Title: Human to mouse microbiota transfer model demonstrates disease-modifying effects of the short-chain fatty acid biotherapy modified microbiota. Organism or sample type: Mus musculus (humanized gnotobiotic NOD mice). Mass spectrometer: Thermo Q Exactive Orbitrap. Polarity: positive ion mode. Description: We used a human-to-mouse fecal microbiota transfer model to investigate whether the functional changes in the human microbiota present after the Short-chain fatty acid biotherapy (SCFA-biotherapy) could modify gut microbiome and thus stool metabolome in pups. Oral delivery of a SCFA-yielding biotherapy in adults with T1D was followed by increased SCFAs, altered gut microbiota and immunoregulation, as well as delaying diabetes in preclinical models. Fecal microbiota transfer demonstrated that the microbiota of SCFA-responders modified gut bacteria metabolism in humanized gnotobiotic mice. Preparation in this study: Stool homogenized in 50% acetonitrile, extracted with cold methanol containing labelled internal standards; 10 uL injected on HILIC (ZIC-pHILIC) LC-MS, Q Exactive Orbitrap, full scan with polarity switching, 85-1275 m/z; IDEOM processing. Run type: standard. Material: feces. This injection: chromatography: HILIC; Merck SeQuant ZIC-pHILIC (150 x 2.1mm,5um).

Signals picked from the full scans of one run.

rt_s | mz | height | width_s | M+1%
744 | 373.2584 | 9.4e4 | 20 | -
744 | 130.1341 | 9.4e4 | 16 | -
745 | 88.0755 | 2.7e5 | 25 | -
745 | 552.8121 | 1.7e5 | 72 | -
745 | 455.1669 | 1.0e5 | 29 | -
745 | 223.0753 | 9.1e4 | 9 | -
746 | 152.0569 | 1.2e5 | 24 | -
746 | 179.1268 | 1.2e5 | 56 | -
746 | 530.8300 | 9.6e4 | 13 | -
746 | 235.6893 | 9.3e4 | 4 | -
746 | 671.8339 | 9.2e4 | 8 | -
746 | 113.0711 | 9.2e4 | 18 | -
747 | 174.0390 | 1.5e5 | 15 | -
747 | 179.1071 | 1.3e5 | 66 | -
747 | 808.7963 | 1.2e5 | 12 | -
747 | 262.1441 | 1.2e5 | 30 | -
749 | 464.8829 | 3.9e5 | 118 | -
749 | 212.1771 | 1.8e5 | 12 | -
749 | 727.8205 | 1.4e5 | 8 | -
749 | 240.1086 | 1.0e5 | 29 | -
749 | 193.0955 | 9.9e4 | 30 | -
750 | 340.2035 | 1.6e5 | 7 | -
750 | 413.7912 | 1.4e5 | 20 | -
750 | 663.8486 | 1.3e5 | 56 | -
750 | 238.1441 | 1.2e5 | 12 | -
750 | 277.7310 | 1.1e5 | 30 | -
750 | 171.1859 | 1.1e5 | 54 | -
750 | 187.1083 | 1.0e5 | 11 | -
750 | 398.8414 | 1.4e5 | 37 | -
750 | 276.1449 | 1.0e5 | 13 | -
750 | 413.8606 | 1.0e5 | 8 | -
751 | 613.4171 | 1.1e5 | 18 | -
752 | 354.0578 | 3.4e5 | 22 | -
752 | 136.0760 | 2.2e5 | 38 | -
752 | 285.0833 | 1.9e5 | 15 | -
752 | 127.0868 | 1.0e5 | 16 | -
752 | 195.0658 | 9.4e4 | 9 | -
753 | 136.0617 | 5.2e5 | 24 | -
753 | 543.1642 | 4.1e5 | 21 | -
753 | 358.8935 | 1.5e5 | 24 | -
753 | 453.4100 | 1.3e5 | 10 | -
753 | 153.0411 | 1.3e5 | 10 | -
753 | 186.1858 | 1.2e5 | 38 | -
753 | 198.1859 | 1.0e5 | 6 | -
754 | 316.1894 | 2.1e5 | 54 | -
754 | 136.9501 | 9.7e4 | 61 | -
754 | 251.0544 | 9.4e4 | 10 | -
755 | 129.1388 | 1.2e5 | 25 | -
755 | 326.2812 | 1.2e5 | 9 | -
756 | 325.0524 | 1.8e5 | 11 | -
756 | 685.8302 | 1.2e5 | 5 | -
756 | 462.8507 | 1.1e5 | 10 | -
756 | 270.8954 | 1.0e5 | 25 | -
756 | 155.1069 | 9.7e4 | 17 | -
757 | 194.1033 | 1.9e5 | 18 | -
757 | 480.8532 | 1.0e5 | 7 | -
758 | 212.1353 | 2.0e5 | 13 | -
758 | 442.9020 | 1.5e5 | 45 | -
758 | 203.9561 | 1.3e5 | 37 | -
758 | 724.8155 | 1.3e5 | 10 | -
758 | 117.0741 | 1.3e5 | 13 | -
758 | 252.0483 | 1.1e5 | 38 | -
759 | 884.7947 | 2.1e5 | 67 | -
759 | 229.1551 | 1.4e5 | 15 | -
759 | 682.8232 | 1.1e5 | 31 | -
760 | 340.2167 | 3.4e5 | 105 | -
760 | 453.2782 | 1.5e5 | 13 | -
760 | 212.1802 | 1.5e5 | 19 | -
760 | 376.0404 | 1.3e5 | 17 | -
760 | 130.9580 | 1.1e5 | 33 | -
760 | 357.2831 | 1.0e5 | 11 | -
760 | 365.2066 | 1.0e5 | 12 | -
760 | 643.8379 | 9.8e4 | 18 | -
760 | 268.1913 | 9.5e4 | 9 | -
761 | 410.0531 | 2.4e5 | 19 | -
761 | 88.0756 | 2.2e5 | 9 | -
761 | 480.8216 | 1.1e5 | 52 | -
762 | 674.8384 | 1.7e5 | 32 | -
762 | 340.1926 | 1.5e5 | 17 | -
762 | 212.0552 | 1.4e5 | 11 | -
763 | 225.1320 | 4.2e5 | 44 | -
763 | 360.1816 | 1.2e5 | 30 | -
763 | 128.0820 | 1.1e5 | 22 | -
763 | 690.8067 | 1.0e5 | 11 | -
763 | 157.0975 | 9.4e4 | 18 | -
764 | 340.2259 | 2.4e5 | 46 | -
764 | 334.0807 | 2.0e5 | 22 | -
764 | 302.5653 | 1.4e5 | 13 | -
764 | 130.1342 | 1.3e5 | 8 | -
764 | 173.0812 | 1.2e5 | 49 | -
765 | 203.1072 | 1.4e5 | 22 | -
765 | 705.8393 | 1.2e5 | 17 | -
766 | 193.1340 | 9.7e4 | 21 | -
767 | 212.0680 | 2.9e5 | 20 | -
767 | 155.0816 | 2.6e5 | 13 | -
767 | 202.1555 | 1.8e5 | 23 | -
767 | 150.0270 | 1.7e5 | 10 | -
767 | 621.8563 | 1.6e5 | 10 | -
767 | 156.0770 | 1.4e5 | 28 | -
767 | 221.1173 | 1.2e5 | 63 | -
